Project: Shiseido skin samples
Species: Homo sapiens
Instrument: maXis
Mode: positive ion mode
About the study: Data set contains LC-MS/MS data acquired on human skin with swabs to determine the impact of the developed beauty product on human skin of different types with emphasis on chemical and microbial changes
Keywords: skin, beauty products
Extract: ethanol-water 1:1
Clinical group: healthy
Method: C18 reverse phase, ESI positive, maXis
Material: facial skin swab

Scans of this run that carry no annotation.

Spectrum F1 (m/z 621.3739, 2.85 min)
{[89.059, 13], [133.086, 52], [133.107, 4], [177.112, 28], [189.111, 13], [195.121, 8], [221.138, 7], [233.139, 4], [239.149, 12], [243.135, 4], [277.169, 7], [280.937, 4], [283.178, 10], [327.204, 7], [385.839, 4], [471.286, 4], [507.393, 4], [510.089, 5], [533.318, 5], [539.998, 6], [577.340, 4], [621.369, 100]}

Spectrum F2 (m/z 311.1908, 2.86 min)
{[89.061, 100], [127.076, 21], [133.085, 64], [145.085, 17], [146.089, 17], [151.081, 18], [151.095, 20], [161.101, 18], [171.108, 27], [189.113, 20], [191.025, 22], [195.119, 18], [204.941, 17], [219.153, 31], [235.913, 28], [258.090, 21], [263.891, 18], [264.162, 20], [264.206, 17], [291.905, 21], [293.174, 23], [309.172, 18]}

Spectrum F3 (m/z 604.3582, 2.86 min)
{[89.064, 9], [133.109, 8], [136.079, 9], [155.074, 10], [175.096, 13], [177.105, 8], [243.124, 9], [284.184, 8], [299.054, 9], [330.157, 10], [374.931, 10], [389.117, 11], [424.866, 10], [437.865, 8], [440.834, 10], [483.215, 9], [490.802, 13], [547.324, 10], [572.720, 9], [587.322, 99], [588.332, 14], [604.356, 100]}

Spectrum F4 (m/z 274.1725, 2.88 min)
{[89.060, 100], [90.063, 5], [102.068, 11], [124.083, 16], [131.122, 6], [133.086, 60], [134.089, 11], [146.090, 6], [151.039, 7], [151.103, 8], [155.105, 10], [164.105, 7], [176.099, 6], [177.112, 51], [177.145, 5], [178.120, 8], [199.125, 11], [200.134, 6], [239.151, 7], [243.149, 7], [251.943, 5], [257.261, 7]}

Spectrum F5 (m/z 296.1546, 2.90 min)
{[102.088, 4], [123.117, 4], [149.031, 5], [183.061, 7], [193.031, 1], [193.063, 3], [194.905, 2], [216.119, 5], [217.068, 3], [219.077, 6], [227.141, 5], [250.114, 5], [251.121, 4], [258.040, 5], [273.134, 4], [278.104, 4], [278.122, 3], [282.991, 5], [290.049, 4], [294.145, 21], [296.151, 100]}

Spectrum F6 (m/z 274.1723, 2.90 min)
{[89.059, 100], [107.071, 27], [120.081, 41], [133.085, 31], [140.963, 27], [153.057, 21], [154.118, 34], [158.070, 6], [178.929, 37], [199.018, 23], [216.952, 27], [220.880, 13], [221.946, 5], [240.163, 46], [245.025, 26], [258.118, 35], [258.251, 22], [266.012, 22], [274.172, 64]}

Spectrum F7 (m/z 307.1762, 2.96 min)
{[89.059, 100], [91.068, 5], [95.050, 5], [107.072, 10], [133.087, 78], [133.114, 4], [144.079, 23], [149.037, 6], [151.093, 8], [166.093, 18], [177.115, 22], [188.106, 17], [189.104, 6], [195.130, 5], [209.082, 5], [221.133, 13], [239.146, 11], [267.093, 5], [268.913, 5], [283.173, 15], [295.088, 4], [305.159, 13]}

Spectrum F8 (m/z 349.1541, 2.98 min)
{[145.016, 6], [152.977, 9], [187.036, 6], [196.102, 7], [200.949, 6], [207.057, 9], [229.149, 14], [233.069, 16], [234.070, 5], [251.078, 16], [259.087, 6], [277.093, 13], [295.197, 6], [303.109, 5], [306.045, 8], [307.087, 8], [312.227, 6], [316.153, 6], [326.148, 100], [327.159, 8], [347.128, 7], [347.173, 11]}

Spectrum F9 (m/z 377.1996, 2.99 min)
{[89.059, 4], [133.081, 5], [145.086, 2], [163.027, 3], [173.076, 3], [177.110, 3], [217.147, 3], [233.068, 6], [239.018, 3], [264.138, 3], [273.131, 2], [313.667, 2], [319.042, 3], [331.214, 3], [358.351, 3], [362.190, 2], [366.702, 3], [367.195, 3], [369.372, 3], [374.689, 5], [375.190, 9], [377.195, 100]}

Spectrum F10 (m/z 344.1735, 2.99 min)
{[89.060, 3], [95.074, 3], [95.089, 6], [98.978, 5], [114.054, 7], [115.059, 4], [122.064, 4], [123.078, 8], [131.074, 3], [133.086, 7], [137.059, 4], [163.075, 4], [181.050, 7], [191.072, 5], [214.144, 4], [254.138, 100], [255.141, 13], [257.946, 6], [308.102, 4], [326.154, 8], [328.196, 5], [344.170, 18]}

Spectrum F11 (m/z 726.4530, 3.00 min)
{[133.085, 9], [133.098, 9], [145.090, 7], [163.039, 10], [177.114, 15], [279.170, 7], [284.182, 9], [327.204, 8], [374.699, 7], [411.463, 7], [424.007, 8], [431.510, 14], [457.998, 11], [531.723, 9], [556.491, 7], [572.236, 10], [603.348, 7], [630.059, 7], [664.964, 12], [709.426, 24], [710.511, 7], [726.442, 100]}

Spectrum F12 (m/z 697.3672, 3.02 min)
{[133.083, 3], [229.035, 3], [278.111, 4], [311.124, 1], [329.061, 2], [354.114, 2], [370.857, 3], [376.440, 3], [378.785, 3], [468.397, 3], [481.927, 3], [485.146, 3], [500.395, 2], [537.235, 3], [550.438, 2], [568.707, 3], [582.683, 2], [585.774, 2], [635.390, 4], [636.395, 3], [677.407, 3], [697.359, 100]}

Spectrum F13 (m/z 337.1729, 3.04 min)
{[89.061, 6], [133.086, 7], [166.092, 7], [189.037, 6], [196.084, 4], [210.117, 6], [215.899, 4], [218.098, 6], [227.102, 4], [233.070, 7], [240.115, 3], [249.118, 5], [251.085, 6], [259.086, 3], [271.132, 4], [277.094, 9], [293.146, 5], [315.157, 13], [315.657, 4], [321.124, 4], [329.188, 4], [337.171, 100]}

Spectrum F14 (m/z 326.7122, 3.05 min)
{[87.043, 27], [89.063, 61], [133.085, 100], [152.070, 22], [157.090, 21], [166.092, 31], [177.084, 18], [177.112, 79], [177.172, 30], [178.110, 18], [193.093, 20], [214.139, 20], [228.100, 25], [243.157, 29], [251.081, 18], [254.874, 28], [265.003, 20], [275.219, 29], [287.151, 24], [306.379, 16], [315.111, 29], [325.125, 24]}

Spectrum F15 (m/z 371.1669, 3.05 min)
{[133.082, 22], [148.103, 17], [156.068, 15], [177.114, 19], [185.083, 16], [187.904, 19], [189.040, 18], [207.058, 43], [251.080, 19], [277.100, 43], [279.107, 15], [294.915, 15], [332.853, 18], [333.870, 16], [345.142, 36], [346.138, 16], [348.162, 100], [348.659, 50], [349.175, 16], [350.197, 19], [352.923, 17], [361.157, 23]}

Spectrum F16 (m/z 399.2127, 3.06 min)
{[89.061, 6], [133.090, 6], [134.091, 6], [145.089, 5], [209.049, 5], [213.106, 7], [232.131, 6], [240.155, 7], [263.106, 7], [272.914, 6], [274.884, 7], [277.097, 8], [292.907, 9], [315.947, 9], [317.812, 5], [320.135, 7], [366.216, 6], [370.875, 7], [388.716, 6], [396.727, 10], [397.222, 7], [399.208, 100]}

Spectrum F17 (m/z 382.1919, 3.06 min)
{[89.061, 3], [102.090, 3], [108.079, 3], [141.115, 3], [157.083, 6], [181.024, 3], [221.079, 3], [230.116, 4], [245.929, 5], [288.935, 3], [295.189, 3], [298.060, 3], [327.172, 4], [341.065, 4], [341.251, 4], [364.188, 3], [365.175, 3], [371.195, 8], [371.713, 3], [379.685, 6], [380.178, 5], [382.190, 100]}

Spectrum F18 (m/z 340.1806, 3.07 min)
{[89.059, 49], [128.991, 27], [130.892, 20], [133.094, 25], [157.085, 40], [161.057, 32], [175.914, 10], [177.105, 17], [189.078, 21], [213.025, 37], [221.138, 22], [271.023, 37], [279.106, 21], [282.043, 31], [287.096, 26], [321.040, 25], [322.192, 22], [322.257, 8], [328.106, 25], [330.939, 38], [331.042, 18], [340.181, 100]}

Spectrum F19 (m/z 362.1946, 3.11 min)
{[89.060, 4], [133.085, 9], [166.089, 3], [177.121, 3], [189.113, 2], [193.063, 2], [209.053, 2], [221.132, 2], [227.055, 2], [232.124, 1], [234.844, 1], [245.072, 2], [252.088, 1], [263.077, 5], [281.090, 1], [303.158, 1], [307.668, 2], [351.202, 3], [352.201, 1], [359.694, 2], [360.187, 5], [362.192, 100]}

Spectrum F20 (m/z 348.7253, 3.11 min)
{[84.079, 13], [89.058, 85], [107.073, 30], [115.073, 26], [133.085, 100], [135.093, 12], [166.089, 11], [177.112, 58], [189.040, 15], [195.124, 18], [199.129, 36], [210.113, 14], [230.142, 12], [246.070, 14], [264.061, 11], [265.167, 12], [283.176, 24], [287.039, 13], [300.893, 14], [310.200, 15], [330.210, 15], [347.149, 11]}

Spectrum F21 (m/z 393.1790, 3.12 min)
{[89.060, 100], [129.054, 38], [133.087, 41], [181.034, 28], [199.097, 36], [217.124, 26], [253.134, 27], [263.184, 25], [277.095, 34], [279.168, 30], [283.169, 30], [284.202, 25], [304.146, 37], [307.184, 27], [312.864, 25], [347.169, 51], [359.692, 49], [370.169, 77], [370.680, 39], [371.179, 78], [390.891, 34], [391.233, 29]}

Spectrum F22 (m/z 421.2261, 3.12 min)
{[89.068, 12], [123.117, 12], [167.073, 27], [168.077, 15], [193.088, 21], [251.084, 11], [263.081, 10], [263.886, 10], [283.845, 11], [292.894, 14], [301.214, 10], [303.138, 14], [324.089, 19], [340.994, 11], [352.982, 12], [355.158, 21], [371.894, 15], [373.048, 10], [398.043, 16], [401.152, 11], [418.718, 34], [421.224, 100]}

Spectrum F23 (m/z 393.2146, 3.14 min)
{[133.082, 100], [134.085, 38], [177.115, 54], [195.178, 41], [237.038, 35], [237.100, 38], [240.130, 40], [263.106, 31], [265.967, 36], [290.978, 38], [293.301, 54], [316.084, 37], [318.181, 42], [335.697, 39], [374.208, 62], [374.717, 38], [382.690, 37], [384.710, 63], [391.103, 34], [391.183, 38], [391.203, 32], [391.235, 32]}

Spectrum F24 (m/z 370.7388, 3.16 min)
{[89.060, 50], [89.082, 3], [124.080, 5], [133.087, 100], [134.090, 3], [144.077, 3], [175.091, 3], [177.113, 52], [178.112, 5], [188.107, 5], [195.120, 6], [199.125, 9], [210.120, 6], [221.140, 15], [232.131, 3], [234.029, 3], [239.150, 5], [243.154, 6], [283.173, 12], [287.145, 3], [362.223, 16], [362.729, 5]}

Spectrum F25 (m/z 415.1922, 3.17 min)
{[89.060, 23], [99.041, 6], [111.045, 8], [113.059, 4], [133.089, 5], [153.052, 4], [177.111, 4], [196.087, 8], [201.944, 4], [207.055, 11], [233.074, 13], [251.081, 16], [259.082, 4], [277.098, 11], [287.143, 5], [381.196, 18], [381.706, 7], [382.190, 4], [384.202, 5], [392.189, 100], [392.689, 38], [393.189, 8]}

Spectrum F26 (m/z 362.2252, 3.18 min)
{[89.059, 44], [111.082, 10], [123.120, 13], [133.086, 100], [141.091, 11], [151.122, 11], [155.100, 10], [173.120, 10], [177.111, 50], [189.166, 11], [239.151, 14], [249.179, 14], [251.207, 11], [252.203, 13], [280.232, 13], [282.218, 12], [306.203, 10], [308.224, 30], [326.231, 100], [327.234, 29], [330.103, 11], [360.186, 11]}

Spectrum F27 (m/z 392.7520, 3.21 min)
{[89.060, 53], [102.068, 4], [133.086, 100], [134.089, 4], [144.077, 9], [155.099, 8], [166.090, 17], [175.096, 4], [177.112, 46], [188.103, 10], [199.124, 11], [210.116, 8], [221.139, 22], [232.130, 6], [239.152, 6], [243.151, 5], [254.143, 5], [283.176, 11], [309.192, 4], [327.203, 5], [384.235, 14], [384.734, 7]}

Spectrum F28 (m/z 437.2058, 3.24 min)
{[89.064, 16], [111.046, 33], [125.015, 22], [133.066, 21], [133.085, 59], [168.083, 17], [177.120, 31], [181.119, 19], [230.113, 19], [233.069, 18], [241.139, 18], [277.099, 38], [296.147, 17], [343.332, 19], [360.845, 19], [391.188, 16], [392.194, 22], [403.216, 19], [406.717, 25], [414.197, 100], [414.702, 29], [435.184, 19]}

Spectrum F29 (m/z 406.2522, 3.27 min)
{[87.045, 5], [89.060, 70], [90.065, 3], [102.067, 4], [107.071, 5], [124.080, 5], [131.070, 10], [133.087, 100], [134.092, 7], [155.100, 7], [168.107, 3], [177.112, 69], [178.119, 8], [199.128, 9], [221.138, 24], [239.149, 8], [243.150, 7], [265.165, 6], [283.174, 14], [309.191, 4], [327.201, 7], [371.223, 3]}

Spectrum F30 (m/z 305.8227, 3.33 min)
{[133.089, 10], [162.010, 5], [174.067, 5], [189.041, 12], [196.090, 6], [207.052, 8], [209.013, 6], [211.029, 4], [211.079, 4], [218.099, 11], [226.097, 6], [233.068, 23], [235.067, 4], [240.117, 4], [251.080, 11], [277.100, 8], [284.141, 11], [293.144, 8], [294.137, 5], [294.948, 5], [295.107, 5], [305.821, 100]}
